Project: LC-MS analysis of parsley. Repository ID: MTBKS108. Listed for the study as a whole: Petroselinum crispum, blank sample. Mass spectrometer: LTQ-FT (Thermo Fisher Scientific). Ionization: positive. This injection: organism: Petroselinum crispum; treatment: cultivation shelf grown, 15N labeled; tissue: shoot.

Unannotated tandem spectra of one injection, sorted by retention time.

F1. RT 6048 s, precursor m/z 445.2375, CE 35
strong (>30%): 427.303
medium (5-30%): 191.181 219.244 251.069 259.218 286.257 289.303 291.206 301.178 311.349 343.304 391.244 399.322 403.488 410.060 417.733 426.341 429.074

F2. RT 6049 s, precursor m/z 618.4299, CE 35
strong (>30%): 352.271 353.287 600.735 601.585
medium (5-30%): 221.004 247.129 263.150 365.237 377.733 389.457 391.387 526.693 527.491 538.453 551.359 561.326 583.445 604.609

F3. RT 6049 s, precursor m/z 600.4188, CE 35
strong (>30%): 542.454 581.463 582.611
medium (5-30%): 221.177 232.953 234.256 255.207 259.151 299.331 363.216 419.440 447.458 451.498 507.487 541.670 567.522 568.432 585.598

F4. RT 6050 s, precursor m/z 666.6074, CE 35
strong (>30%): 498.363 622.585 648.535
medium (5-30%): 308.792 334.266 386.285 448.528 483.511 490.752 513.706 585.760 611.985 617.564 621.419 624.754 630.833 633.961 649.556

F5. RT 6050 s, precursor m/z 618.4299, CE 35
strong (>30%): 601.499 602.602 604.629
medium (5-30%): 221.006 312.363 316.290 349.361 379.217 390.219 392.946 524.579 528.543 544.383 546.232 560.987 562.595 583.734 584.750

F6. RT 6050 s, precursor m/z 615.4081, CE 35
strong (>30%): 358.148 415.314 597.466
medium (5-30%): 221.102 269.123 299.148 303.105 356.187 357.029 359.121 360.197 416.324 447.476 523.481 557.577 579.469 598.562
weak (<5%): 375.372

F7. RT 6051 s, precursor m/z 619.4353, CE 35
strong (>30%): 352.353 353.310 527.449 600.510 601.514
medium (5-30%): 225.137 345.298 365.262 377.232 378.419 389.369 391.484 392.454 491.361 561.674 583.597 603.772 604.546

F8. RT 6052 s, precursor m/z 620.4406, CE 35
strong (>30%): 298.311 353.365 584.551 601.789 602.514
medium (5-30%): 180.996 263.327 330.257 376.414 378.336 385.328 390.376 405.260 446.390 509.305 525.389 528.322 538.506

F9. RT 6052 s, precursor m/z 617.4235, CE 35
strong (>30%): 525.493 599.372
medium (5-30%): 221.168 225.094 581.560
weak (<5%): 197.148 207.162 209.182 223.211 233.191 235.130 287.314 364.366 391.404 431.373 459.423 511.466 563.642

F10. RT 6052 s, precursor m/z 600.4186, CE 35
strong (>30%): 234.043 542.532 581.520 582.638
medium (5-30%): 195.204 211.143 233.238 247.125 275.340 299.222 311.308 420.445 431.379 541.641 557.394 563.575 564.294 568.511

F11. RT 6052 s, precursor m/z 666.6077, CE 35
strong (>30%): 312.301 407.367 415.669 498.237 523.697 610.632 621.381 648.154 648.960
medium (5-30%): 261.150 300.010 311.331 338.056 473.340 581.332 599.477 630.432 646.341

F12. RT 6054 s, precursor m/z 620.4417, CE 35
strong (>30%): 352.258 353.344 601.493 602.552
medium (5-30%): 195.121 221.186 354.313 366.338 379.334 390.412 392.373 527.406 528.436 539.774 540.668 583.898 604.471 605.630

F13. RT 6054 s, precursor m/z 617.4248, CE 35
strong (>30%): 525.441 599.372
medium (5-30%): 221.062 225.145 391.404 431.374 581.503
weak (<5%): 207.205 209.081 247.262 299.303 364.271 373.357 375.331 459.413 543.449 559.600 563.584

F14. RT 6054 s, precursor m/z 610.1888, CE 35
strong (>30%): 355.151
medium (5-30%): 267.087 281.068
weak (<5%): 219.221 220.998 250.956 265.210 275.325 285.009 371.151 415.141 489.078 521.399 576.942 591.400 592.505

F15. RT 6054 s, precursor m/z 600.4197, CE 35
strong (>30%): 221.117 542.476 581.551 582.555
medium (5-30%): 215.013 223.154 287.294 299.193 320.256 341.295 343.200 373.428 379.949 387.983 391.163 420.501 431.513 568.477

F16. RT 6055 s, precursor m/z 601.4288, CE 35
strong (>30%): 583.492 584.574
medium (5-30%): 209.024 221.127 222.132 266.236 376.320 391.285 422.302 492.468 509.581 510.572 565.547 566.681
weak (<5%): 251.190 286.157 301.237 352.294

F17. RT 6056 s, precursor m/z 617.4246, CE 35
strong (>30%): 525.428 599.479
medium (5-30%): 209.145 221.183 377.429 391.350 581.555
weak (<5%): 197.197 225.124 235.177 247.233 364.347 365.387 419.419 507.484 511.396 559.481 563.461

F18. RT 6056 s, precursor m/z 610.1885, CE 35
strong (>30%): 355.070
medium (5-30%): 221.108 267.092 281.076
weak (<5%): 219.217 275.281 284.915 370.998 415.123 549.465 577.122 591.411 592.377

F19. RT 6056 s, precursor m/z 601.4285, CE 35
strong (>30%): 583.596 584.598
medium (5-30%): 214.240 221.156 275.182 301.184 355.350 372.284 375.393 377.362 446.280 492.243 508.884 509.584 510.502 545.078 565.514 566.682

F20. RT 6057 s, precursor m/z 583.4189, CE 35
strong (>30%): 377.362 490.413 491.445 565.466
medium (5-30%): 167.089 221.128 233.206 261.173 349.303 351.361 363.354 375.416 401.458 429.437 443.420 509.372 527.466 564.478

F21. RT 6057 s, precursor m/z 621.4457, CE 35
strong (>30%): 563.509 585.286 602.679 603.443
medium (5-30%): 222.969 234.927 283.135 297.241 355.417 412.452 487.284 493.202 541.590 561.007 562.526 576.375 593.501 606.486

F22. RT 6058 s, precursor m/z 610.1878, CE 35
strong (>30%): 355.100
medium (5-30%): 221.130 267.121 281.165
weak (<5%): 219.191 251.100 275.297 285.036 371.063 415.095 489.176 577.005 591.579 593.029

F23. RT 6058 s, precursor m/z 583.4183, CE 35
strong (>30%): 377.314 491.483 565.455
medium (5-30%): 219.178 221.166 233.233 259.141 303.356 311.286 363.420 375.290 415.227 429.398 443.371 490.299 509.513 547.490 564.531

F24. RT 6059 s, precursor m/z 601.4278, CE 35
strong (>30%): 221.205 510.590 583.470 584.514
medium (5-30%): 200.901 207.192 211.231 239.189 275.267 335.167 363.285 390.719 435.421 491.860 492.694 509.433 565.586 566.443

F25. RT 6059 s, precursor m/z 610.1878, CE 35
strong (>30%): 355.078 356.078
medium (5-30%): 221.087 267.065 268.089 281.084 282.101
weak (<5%): 222.143 265.087 285.071 286.096 371.053 372.010 415.164 490.209 577.031 578.020 592.488

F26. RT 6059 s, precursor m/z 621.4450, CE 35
strong (>30%): 385.247 561.809 603.042 603.653
medium (5-30%): 311.345 325.860 329.366 363.259 435.679 457.882 475.723 500.761 501.931 507.731 541.579 562.709 572.137 585.142

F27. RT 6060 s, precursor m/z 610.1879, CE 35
strong (>30%): 355.099 356.074
medium (5-30%): 221.161 267.051 268.089 281.118 371.012
weak (<5%): 222.124 251.121 282.140 285.007 372.039 415.143 576.993 578.024 592.651 593.562

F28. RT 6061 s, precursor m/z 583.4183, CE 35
strong (>30%): 491.513 565.507
medium (5-30%): 221.069 233.183 259.235 311.311 351.337 363.245 375.296 377.336 401.395 431.097 443.487 473.495 490.415 509.447 547.526 564.556

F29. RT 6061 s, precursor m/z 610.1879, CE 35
strong (>30%): 355.049 356.158 357.118
medium (5-30%): 221.132 267.112 268.058 269.112 281.153 282.096 283.082 371.033 373.066 593.733
weak (<5%): 222.171 250.980 372.033 491.051 579.049

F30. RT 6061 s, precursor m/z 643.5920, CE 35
strong (>30%): 583.425 625.413
medium (5-30%): 265.269 437.706 473.429 488.506 489.510 516.244 525.280 539.272 557.180 569.545 594.399 597.567 601.608 607.372 611.232 626.559

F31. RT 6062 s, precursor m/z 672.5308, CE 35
strong (>30%): 655.234
medium (5-30%): 230.869 233.166 288.855 291.113 346.890 349.049 653.612 654.619
weak (<5%): 271.176 309.212 348.364 425.257 515.463 565.568 579.370 587.285 614.428

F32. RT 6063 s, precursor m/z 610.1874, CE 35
strong (>30%): 355.120
medium (5-30%): 267.067 281.073 356.116 370.973
weak (<5%): 221.207 222.164 268.093 282.186 285.008 298.876 372.125 415.059 576.959 577.924 592.646

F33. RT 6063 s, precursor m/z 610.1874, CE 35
strong (>30%): 355.079 356.090 357.059
medium (5-30%): 221.155 267.010 268.034 269.115 281.087 282.100 593.629
weak (<5%): 222.154 283.151 284.955 371.087 372.065 373.057 577.964 578.938

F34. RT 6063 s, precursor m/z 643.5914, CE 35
strong (>30%): 625.427
medium (5-30%): 335.416 391.773 455.186 471.733 511.164 523.217 556.325 565.278 569.568 583.446 584.383 600.287 601.463 607.707 611.623
weak (<5%): 195.214 615.288

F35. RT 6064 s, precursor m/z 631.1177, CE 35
strong (>30%): 612.439
medium (5-30%): 613.401
weak (<5%): 221.011 265.222 304.083 327.228 369.359 383.405 393.471 414.430 499.477 534.506 544.613 551.031 558.628 580.596 584.364 594.459

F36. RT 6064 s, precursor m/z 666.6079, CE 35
strong (>30%): 649.106 649.707
medium (5-30%): 311.173 354.738 389.464 465.660 471.480 496.030 526.600 549.611 563.068 571.302 609.095 610.015 630.979 634.304 650.510 658.165

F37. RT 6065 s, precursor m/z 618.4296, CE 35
strong (>30%): 352.366 525.475 599.496 600.447
medium (5-30%): 221.124 247.138 337.370 363.129 365.343 378.454 389.374 391.312 472.273 526.488 538.553 581.659 582.558 603.491

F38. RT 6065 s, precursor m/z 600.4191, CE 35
strong (>30%): 509.380 583.455
medium (5-30%): 185.106 227.254 237.214 250.239 265.289 307.366 361.204 379.312 427.478 447.405 491.388 525.584 539.923 557.439 565.828 582.475

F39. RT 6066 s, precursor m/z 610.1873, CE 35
strong (>30%): 355.159 356.129 357.112
medium (5-30%): 221.147 267.035 268.024 269.029 281.103 282.136 372.013
weak (<5%): 222.147 283.174 285.038 371.024 373.081 578.006 579.152 593.607

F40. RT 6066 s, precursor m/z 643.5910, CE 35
strong (>30%): 625.489
medium (5-30%): 387.934 471.365 556.434 583.426 584.643 593.480 607.406 611.463 615.416 616.310 626.464
weak (<5%): 372.089 402.896 449.293 506.117 540.254 599.473

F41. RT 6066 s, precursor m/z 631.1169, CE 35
strong (>30%): 612.330 613.374
medium (5-30%): 594.441
weak (<5%): 278.120 347.249 455.464 471.403 523.523 525.338 552.249 555.640 567.545 570.542 571.476 581.509 585.233 595.348 599.401

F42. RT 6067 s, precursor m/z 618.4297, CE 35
strong (>30%): 352.368 525.503 599.553 600.550
medium (5-30%): 221.200 237.167 247.229 297.245 311.341 378.289 389.350 394.355 472.419 526.485 538.474 581.506 582.682 603.663

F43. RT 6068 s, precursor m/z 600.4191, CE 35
strong (>30%): 509.477 582.632 583.562
medium (5-30%): 185.152 212.203 234.268 249.284 255.196 298.757 319.070 344.334 363.321 364.356 405.495 412.443 491.375 555.599 565.460

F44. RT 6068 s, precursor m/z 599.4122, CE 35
strong (>30%): 581.500
medium (5-30%): 209.176 221.089 261.236 289.194 299.293 309.298 311.152 363.223 365.432 377.419 391.428 413.414 431.404 499.454 507.529 563.475 580.722

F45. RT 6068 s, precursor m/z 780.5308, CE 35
strong (>30%): 349.179 437.490 694.155 702.313 716.833 719.709 726.794 735.919 744.984 761.467 762.314
medium (5-30%): 283.228 464.086 615.524 616.638 671.784 685.024 745.616

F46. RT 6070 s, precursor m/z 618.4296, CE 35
strong (>30%): 352.224 525.391 526.527 599.520 600.550
medium (5-30%): 221.165 225.153 237.135 309.361 311.215 378.437 388.147 389.352 391.317 472.449 538.466 582.533 603.449

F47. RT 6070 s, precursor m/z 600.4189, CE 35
strong (>30%): 582.680 583.606
medium (5-30%): 221.123 235.185 247.226 251.097 270.979 300.234 301.268 327.326 365.277 378.432 401.221 403.473 491.085 509.500 565.464 572.519

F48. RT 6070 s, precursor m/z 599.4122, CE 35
strong (>30%): 581.521
medium (5-30%): 211.091 221.226 285.251 293.354 299.231 311.301 323.395 365.383 377.339 391.300 425.439 431.406 493.410 507.548 541.468 563.288 580.739

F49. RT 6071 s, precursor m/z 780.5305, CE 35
strong (>30%): 433.013 555.493 615.662 617.277 734.251 744.498 761.702 762.676 763.709
medium (5-30%): 324.328 365.365 435.383 443.501 533.370 547.489 594.571 727.679 735.400

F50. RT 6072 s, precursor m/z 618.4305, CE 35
strong (>30%): 352.275 353.277 601.555
medium (5-30%): 207.189 222.141 261.119 300.234 336.289 365.360 378.294 379.280 477.573 527.365 538.611 561.415 583.591 600.569 604.496

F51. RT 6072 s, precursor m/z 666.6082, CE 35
strong (>30%): 648.273
medium (5-30%): 281.350 355.963 435.501 460.312 495.518 513.554 520.144 554.311 581.440 602.492 613.890 630.557 633.685 635.019 639.517 649.170 657.207

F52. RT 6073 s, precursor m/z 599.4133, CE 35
strong (>30%): 580.673 581.443
medium (5-30%): 221.197 247.138 287.251 293.273 299.268 311.310 313.350 327.295 377.176 391.471 431.393 507.415 525.391 541.543 563.777 571.491

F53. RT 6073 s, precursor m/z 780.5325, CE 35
strong (>30%): 525.355 567.665 572.607 595.462 613.409 615.696 616.317 618.540 630.500 691.984 720.786 733.481 734.292 737.246 761.592 762.390 763.401 765.523

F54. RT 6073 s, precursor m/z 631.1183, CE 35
strong (>30%): 612.427 613.351
medium (5-30%): 594.344
weak (<5%): 279.217 323.245 344.347 427.522 443.758 458.100 472.934 500.721 508.259 541.610 563.372 564.606 571.607 586.580 595.437

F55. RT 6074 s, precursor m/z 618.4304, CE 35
strong (>30%): 352.305 353.371 600.463 601.476
medium (5-30%): 221.120 263.014 299.144 337.177 378.387 389.433 392.323 526.345 527.558 572.627 582.486 583.530 603.540 604.670

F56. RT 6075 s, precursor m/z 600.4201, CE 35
strong (>30%): 581.484 582.546
medium (5-30%): 181.125 209.075 221.233 247.246 312.252 313.301 319.661 371.342 378.290 379.988 392.056 508.334 564.600 567.481 571.522 572.473

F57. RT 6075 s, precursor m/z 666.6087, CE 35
strong (>30%): 599.593 610.454 617.168 648.136 648.842 649.556
medium (5-30%): 246.290 265.258 283.013 311.357 355.233 429.402 457.516 497.165 554.562 592.714 606.592 624.367

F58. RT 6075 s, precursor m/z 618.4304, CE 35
strong (>30%): 353.167 601.647 602.634
medium (5-30%): 200.237 222.242 233.042 285.704 354.257 366.375 380.278 389.175 390.152 411.400 427.350 538.927 584.850 593.082 604.635

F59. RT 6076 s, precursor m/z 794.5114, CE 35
strong (>30%): 597.540
medium (5-30%): 579.516 583.613 615.426 759.418 776.553
weak (<5%): 291.177 325.093 376.142 594.557 611.503 621.819 681.369 719.282 719.922 727.401 741.862 775.226

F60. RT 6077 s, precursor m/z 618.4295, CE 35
strong (>30%): 352.308 353.367 526.478 600.525 601.579
medium (5-30%): 197.118 221.158 222.063 365.370 379.315 389.270 415.176 459.177 527.483 537.566 559.612 583.760 604.703

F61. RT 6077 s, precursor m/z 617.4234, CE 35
strong (>30%): 525.412 599.570
medium (5-30%): 221.168 225.121 575.429 581.577 598.716
weak (<5%): 197.144 203.212 299.227 364.368 391.317 417.381 431.384 507.404 511.474 559.619 563.538

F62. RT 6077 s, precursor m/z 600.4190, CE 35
strong (>30%): 581.487 582.475
medium (5-30%): 207.121 209.140 221.103 247.218 263.119 278.281 295.347 365.407 366.253 391.466 419.287 448.398 526.431 558.409 563.485 564.648

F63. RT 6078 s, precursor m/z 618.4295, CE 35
strong (>30%): 352.315 353.367 379.386 601.539 602.659 604.574
medium (5-30%): 221.277 310.002 343.322 392.229 393.483 423.937 438.385 439.206 447.481 527.573 561.695 583.568

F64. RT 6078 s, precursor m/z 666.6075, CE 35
strong (>30%): 648.038 648.802
medium (5-30%): 263.163 358.327 452.472 481.244 502.770 504.330 508.885 527.440 554.067 574.132 580.643 582.905 617.082 622.705 633.528 638.917

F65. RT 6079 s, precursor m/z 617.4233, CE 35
strong (>30%): 525.498 599.615
medium (5-30%): 221.215 225.191 391.423 559.528 563.561 581.553 598.930
weak (<5%): 233.220 247.133 287.257 364.329 377.365 431.191 459.436 511.424 575.418

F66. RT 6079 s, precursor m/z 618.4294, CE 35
strong (>30%): 353.222 601.770 602.578 604.471 605.451
medium (5-30%): 226.178 239.027 313.126 328.279 354.227 379.331 390.338 394.285 411.438 436.380 485.567 504.687 578.519

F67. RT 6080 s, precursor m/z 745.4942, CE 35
strong (>30%): 583.593
medium (5-30%): 581.530 709.541 727.454
weak (<5%): 491.518 565.503 595.556 607.580 619.519 625.539 673.555 691.584

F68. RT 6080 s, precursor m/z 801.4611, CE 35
strong (>30%): 491.432 507.401 782.572 783.620
medium (5-30%): 492.414 493.441 550.448 551.313 687.483 702.463 703.421 731.349 742.588 757.655
weak (<5%): 424.658 521.503 570.845 636.814

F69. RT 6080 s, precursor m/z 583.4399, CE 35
strong (>30%): 491.485 565.535
medium (5-30%): 353.360 381.435 473.511 485.509 499.587 509.493 513.442 527.552 547.570 555.491 564.875
weak (<5%): 185.186 325.403 379.367 395.415 421.407

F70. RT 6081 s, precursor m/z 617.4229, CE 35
strong (>30%): 525.436 599.443
medium (5-30%): 221.161 225.069 581.579
weak (<5%): 197.098 207.041 209.140 223.220 233.242 299.192 377.432 391.429 431.484 459.350 507.566 559.516 563.595

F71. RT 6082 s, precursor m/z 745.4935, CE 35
strong (>30%): 583.527
medium (5-30%): 581.650 727.536
weak (<5%): 491.539 509.450 565.531 595.568 607.677 625.616 673.623 691.702 709.563 726.823

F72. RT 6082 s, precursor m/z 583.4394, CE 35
strong (>30%): 491.432 565.452
medium (5-30%): 473.489 509.441 527.484 547.567
weak (<5%): 213.231 221.197 237.185 349.379 353.434 379.372 393.411 407.459 499.463 513.605 529.491 537.461

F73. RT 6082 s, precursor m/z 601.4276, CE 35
strong (>30%): 221.106 583.484 584.539
medium (5-30%): 185.094 195.216 209.177 222.256 283.285 368.405 393.295 421.493 453.407 491.456 492.712 509.497 510.441 565.541 566.464

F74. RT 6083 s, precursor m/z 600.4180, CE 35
strong (>30%): 581.535 582.527
medium (5-30%): 209.212 247.184 374.454 375.303 377.373 392.252 413.469 422.436 431.340 459.558 541.639 542.618 553.532 557.420 563.669 564.523
